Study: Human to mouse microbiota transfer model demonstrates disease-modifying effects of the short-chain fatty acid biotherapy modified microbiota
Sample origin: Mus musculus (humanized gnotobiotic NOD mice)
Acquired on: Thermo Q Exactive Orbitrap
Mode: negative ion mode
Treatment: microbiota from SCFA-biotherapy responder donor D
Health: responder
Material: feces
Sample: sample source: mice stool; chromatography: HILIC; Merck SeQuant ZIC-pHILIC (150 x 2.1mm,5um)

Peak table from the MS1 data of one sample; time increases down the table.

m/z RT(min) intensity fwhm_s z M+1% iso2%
431.2145 10.42 3.3e5 12 - - -
139.0512 10.42 2.8e5 13 - - -
374.1562 10.42 2.7e5 33 - - -
299.0747 10.42 2.6e5 9 - - -
595.1300 10.43 2.0e6 30 - - -
317.1369 10.43 1.2e6 15 - - -
276.1087 10.43 1.1e6 33 - - -
297.1091 10.43 8.5e5 22 - - -
277.0387 10.43 6.1e5 15 - - -
338.1346 10.43 5.4e5 66 - - -
211.0722 10.43 4.5e5 21 - - -
357.1419 10.43 4.4e5 14 - - -
397.1611 10.43 3.8e5 9 - - -
369.1412 10.43 3.0e5 10 - - -
202.0409 10.45 2.0e6 10 - - -
202.1083 10.45 1.6e6 5 - - -
297.0615 10.45 1.5e6 34 - - -
130.1060 10.45 6.3e5 5 - - -
260.1249 10.45 4.7e5 38 - - -
237.1243 10.45 3.1e5 8 - - -
270.0980 10.46 2.3e6 18 - - -
285.1092 10.46 2.1e6 15 - - -
283.0940 10.46 1.5e6 15 - - -
134.0490 10.46 9.9e5 21 - - -
187.0362 10.46 5.6e5 11 - - -
320.0776 10.46 4.7e5 12 - - -
214.0180 10.46 2.7e5 9 - - -
314.1547 10.48 6.9e5 15 - - -
191.0128 10.48 6.5e5 14 - - -
173.0455 10.48 6.4e5 7 - - -
428.0858 10.48 5.9e5 22 - - -
125.0243 10.48 5.2e5 19 - - -
206.9495 10.48 3.7e5 19 - - -
335.1331 10.48 3.4e5 8 - - -
527.1593 10.49 1.6e6 15 - - -
264.0461 10.49 1.3e6 26 - - -
130.0973 10.49 1.2e6 15 - - -
396.1880 10.49 4.8e5 19 - - -
150.0173 10.49 4.1e5 15 - - -
399.1880 10.49 3.8e5 5 - - -
445.1139 10.49 3.5e5 12 - - -
330.0181 10.49 3.5e5 5 - - -
89.0243 10.51 1.3e6 7 - - -
383.0696 10.51 1.0e6 10 - - -
313.1159 10.51 5.2e5 39 - - -
287.1038 10.51 5.1e5 13 - - -
399.1515 10.51 4.0e5 22 - - -
303.1197 10.51 4.0e5 9 - - -
131.0848 10.51 3.9e5 9 - - -
191.0204 10.51 3.8e5 14 - - -
142.0508 10.52 9.1e5 29 - - -
170.0799 10.52 7.1e5 15 - - -
229.1078 10.52 6.8e5 18 - - -
265.0678 10.52 5.9e5 26 - - -
155.0348 10.52 5.0e5 19 - - -
390.1319 10.52 4.3e5 14 - - -
404.1192 10.52 4.2e5 13 - - -
117.0192 10.52 3.1e5 35 - - -
202.1032 10.54 2.6e6 5 - - -
364.1508 10.54 1.9e6 15 1 39 -
147.0662 10.54 9.0e5 25 - - -
157.0505 10.54 8.9e5 24 - - -
455.1778 10.54 8.4e5 12 - - -
307.1035 10.54 6.6e5 23 - - -
114.0195 10.54 6.4e5 15 - - -
311.1245 10.54 5.3e5 34 - - -
356.1825 10.54 5.2e5 21 - - -
211.0618 10.54 4.3e5 20 - - -
139.0511 10.54 4.1e5 11 - - -
248.0172 10.54 3.9e5 13 - - -
328.1512 10.54 3.7e5 13 - - -
151.0262 10.54 3.6e5 12 - - -
286.1062 10.54 3.4e5 11 - - -
739.4945 10.54 3.1e5 7 - - -
427.1329 10.55 1.5e6 14 - - -
201.0406 10.55 1.3e6 30 - - -
130.0770 10.55 1.2e6 10 - - -
233.0099 10.55 9.1e5 15 - - -
181.5718 10.55 8.7e5 9 - - -
130.0685 10.55 8.0e5 15 - - -
799.1704 10.55 7.7e5 16 - - -
87.0086 10.55 6.6e5 12 - - -
130.1007 10.55 6.5e5 11 - - -
157.5720 10.55 6.3e5 30 - - -
370.0599 10.55 5.4e5 18 - - -
278.1254 10.55 4.8e5 10 - - -
218.1115 10.55 4.7e5 23 - - -
174.0964 10.55 4.6e5 18 - - -
382.1722 10.55 4.2e5 10 - - -
94.9805 10.57 2.0e6 174 - - -
526.1771 10.57 1.6e6 14 - - -
252.0987 10.57 1.4e6 16 - - -
184.0612 10.57 1.4e6 22 - - -
127.0400 10.57 1.3e6 29 - - -
407.1300 10.57 1.2e6 16 1 37 -
285.0614 10.57 6.8e5 15 - - -
131.0845 10.57 6.4e5 12 - - -
308.0361 10.57 5.4e5 7 - - -
371.2404 10.57 5.2e5 21 - - -
441.1027 10.57 3.9e5 11 - - -
275.0764 10.57 3.7e5 14 - - -
366.1401 10.58 2.4e6 14 - - -
399.0819 10.58 1.9e6 15 2 55 -
414.1076 10.58 1.7e6 11 - - -
268.0440 10.58 9.9e5 25 - - -
355.0818 10.58 7.5e5 8 - - -
113.0243 10.58 6.1e5 25 - - -
181.0870 10.58 6.0e5 21 - - -
387.1405 10.58 5.8e5 15 - - -
199.0976 10.58 5.3e5 34 - - -
103.0399 10.58 5.0e5 24 - - -
294.0982 10.58 4.3e5 9 - - -
277.1294 10.58 4.1e5 13 - - -
158.0820 10.58 3.8e5 10 - - -
204.0512 10.60 1.6e6 15 - - -
286.0544 10.60 1.3e6 19 - - -
268.0588 10.60 1.1e6 10 - - -
199.0612 10.60 7.9e5 21 - - -
180.0526 10.60 6.0e5 15 - - -
436.0890 10.60 3.6e5 10 - - -
197.0453 10.60 3.4e5 8 - - -
403.1835 10.60 3.3e5 11 - - -
168.0662 10.60 3.3e5 15 - - -
243.1239 10.62 2.7e6 13 - - -
345.0799 10.62 1.2e6 17 - - -
342.1307 10.62 9.8e5 19 - - -
232.0829 10.62 7.9e5 14 - - -
368.1455 10.62 7.6e5 27 - - -
237.0982 10.62 7.6e5 25 - - -
548.1593 10.62 4.8e5 9 - - -
490.1554 10.62 4.3e5 14 - - -
201.9971 10.62 3.5e5 15 - - -
202.0408 10.63 2.4e6 9 - - -
183.0297 10.63 2.3e6 17 - - -
418.1465 10.63 2.3e6 15 - - -
537.1243 10.63 1.6e6 40 - - -
201.0514 10.63 1.1e6 15 - - -
227.0394 10.63 7.1e5 32 - - -
352.1013 10.63 4.4e5 7 - - -
307.0492 10.63 3.9e5 15 - - -
189.0519 10.63 3.5e5 4 - - -
108.0503 10.63 3.4e5 6 - - -
277.0929 10.65 2.3e6 49 - - -
202.0461 10.65 1.9e6 14 - - -
149.0455 10.65 1.3e6 16 - - -
185.0567 10.65 1.0e6 15 - - -
243.0174 10.65 6.4e5 25 - - -
87.0086 10.65 5.8e5 6 - - -
125.8998 10.65 5.5e5 225 - - -
227.0128 10.65 4.4e5 13 - - -
325.0535 10.65 4.3e5 14 - - -
401.2031 10.65 3.8e5 10 - - -
156.9432 10.65 3.5e5 8 - - -
167.0019 10.66 1.9e6 15 - - -
166.0545 10.66 1.6e6 229 - - -
126.0559 10.66 3.7e5 11 - - -
279.0982 10.66 3.7e5 5 - - -
121.0293 10.66 3.5e5 9 - - -
339.0721 10.68 1.8e6 15 1 25 -
187.0723 10.68 1.2e6 15 - - -
238.0719 10.68 1.0e6 17 - - -
219.1755 10.68 6.0e5 13 - - -
419.1479 10.68 5.4e5 12 - - -
164.5797 10.68 5.1e5 27 - - -
431.1074 10.68 5.0e5 8 - - -
237.0615 10.69 1.3e6 15 - - -
530.1509 10.69 1.1e6 10 - - -
188.1007 10.69 8.2e5 29 - - -
596.1324 10.69 5.8e5 28 - - -
418.0809 10.69 5.7e5 8 - - -
363.1414 10.69 4.8e5 7 - - -
268.5609 10.69 4.7e5 8 - - -
283.2645 10.69 4.6e5 14 - - -
341.1466 10.71 1.9e6 23 1 23 -
394.1619 10.71 5.1e5 15 - - -
273.1099 10.71 4.8e5 13 - - -
123.0557 10.71 4.8e5 30 - - -
162.0771 10.72 9.4e5 18 - - -
121.0582 10.72 8.8e5 15 - - -
339.0919 10.72 4.6e5 27 - - -
208.0286 10.72 4.1e5 7 - - -
167.0206 10.72 3.2e5 9 - - -
215.0826 10.74 1.6e6 17 - - -
187.0612 10.74 9.2e5 45 - - -
435.1104 10.74 5.1e5 10 - - -
231.0407 10.74 4.1e5 13 - - -
201.0881 10.74 3.4e5 8 - - -
579.1464 10.75 9.2e5 11 - - -
205.0353 10.75 7.2e5 19 - - -
258.0615 10.75 6.0e5 8 - - -
180.9813 10.77 2.1e6 15 - - -
353.0996 10.77 1.0e6 15 - - -
303.0719 10.77 8.8e5 20 - - -
114.0559 10.77 6.4e5 24 - - -
217.0354 10.77 6.3e5 15 - - -
157.0618 10.77 5.6e5 20 - - -
230.1031 10.77 5.4e5 46 - - -
297.5632 10.77 5.1e5 33 - - -
264.0738 10.77 5.0e5 22 - - -
172.5772 10.77 3.8e5 16 - - -
